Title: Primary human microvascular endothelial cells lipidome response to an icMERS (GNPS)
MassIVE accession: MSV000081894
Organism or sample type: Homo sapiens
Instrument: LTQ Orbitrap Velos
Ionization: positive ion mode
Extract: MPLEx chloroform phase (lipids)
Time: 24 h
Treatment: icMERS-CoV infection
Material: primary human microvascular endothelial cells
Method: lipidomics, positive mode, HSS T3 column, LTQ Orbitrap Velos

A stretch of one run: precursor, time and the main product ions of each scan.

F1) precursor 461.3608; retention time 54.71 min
- above 50% of base peak: 141.1255, 155.1863, 289.1128, 303.1336
- 20-50%: 99.1066, 307.1914, 321.2446, 443.4478
- 5-20%: 149.0272, 167.0260
- below 5%: 287.9174, 301.8285, 335.3315, 403.4908, 405.3583

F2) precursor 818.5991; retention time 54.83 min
- above 50% of base peak: 184.0643
- 20-50%: 633.6783
- 5-20%: 677.6425, 759.5424
- below 5%: 185.0331, 631.6421, 632.6533, 635.5703

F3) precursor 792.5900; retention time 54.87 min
- above 50% of base peak: 651.6321
- 20-50%: 184.0669, 607.6500
- 5-20%: 606.7160
- below 5%: 605.6598

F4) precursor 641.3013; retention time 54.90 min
- above 50% of base peak: 309.2620, 585.3784, 624.0966
- 20-50%: 267.2552, 584.4978
- 5-20%: 340.0333, 529.3748, 622.5529
- below 5%: 310.3273, 363.1714, 420.3025, 421.3918, 477.3322, 528.4505, 583.4664, 624.8489

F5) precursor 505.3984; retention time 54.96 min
- above 50% of base peak: 487.5085
- 5-20%: 123.1134, 447.5055, 449.5016, 469.4955, 488.4631
- below 5%: 137.1466, 151.1660, 175.1772, 193.0771, 235.2745, 249.2609, 263.3178, 277.2877, 291.3263, 319.2201, 377.4158, 391.4601, 431.4717, 459.5170, 463.4786, 477.5379

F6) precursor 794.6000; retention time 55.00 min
- above 50% of base peak: 184.0138, 735.5731
- 20-50%: 185.0170, 653.6103
- 5-20%: 186.0698, 611.5684
- below 5%: 527.4720, 651.5834, 652.6443

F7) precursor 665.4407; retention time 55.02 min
- above 50% of base peak: 609.4787, 647.6268
- 20-50%: 608.5078
- 5-20%: 184.0710, 309.3717, 371.1087, 553.3275, 605.4026, 607.8145, 630.5304, 633.8387, 646.5871, 648.5980
- below 5%: 281.2647, 381.2829, 459.4623, 506.5553, 535.3631, 552.4384, 579.4888, 591.4449, 637.2502

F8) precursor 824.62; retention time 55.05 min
- above 50% of base peak: 184.0592, 639.5994
- 20-50%: 185.0675
- 5-20%: 186.0662, 683.5701, 765.6003, 766.7358, 806.7993
- below 5%: 198.1138, 412.4823, 413.4395, 440.4218, 627.7283, 640.3411, 693.7438, 737.6688, 764.4894, 807.6965

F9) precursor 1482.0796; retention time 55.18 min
- above 50% of base peak: 716.6017, 734.6120, 735.6037, 736.7032, 746.6162, 747.6177, 748.6118
- 20-50%: 766.5835
- 5-20%: 749.6320, 750.7175, 761.6147, 762.6174, 780.6682, 1423.0833
- below 5%: 730.6805, 760.5883, 899.7631, 917.8772, 919.1487, 930.6636, 931.9164, 949.7164

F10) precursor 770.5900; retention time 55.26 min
- above 50% of base peak: 184.0642
- 20-50%: 185.0404, 727.5428
- 5-20%: 186.0580, 629.5898
- below 5%: 647.6614

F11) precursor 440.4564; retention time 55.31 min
- above 50% of base peak: 422.4828
- 5-20%: 366.4280, 384.2207, 423.4861
- below 5%: 383.2817, 385.2864

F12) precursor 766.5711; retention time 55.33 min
- above 50% of base peak: 184.0897
- 20-50%: 625.6487
- 5-20%: 526.3804
- below 5%: 480.4927
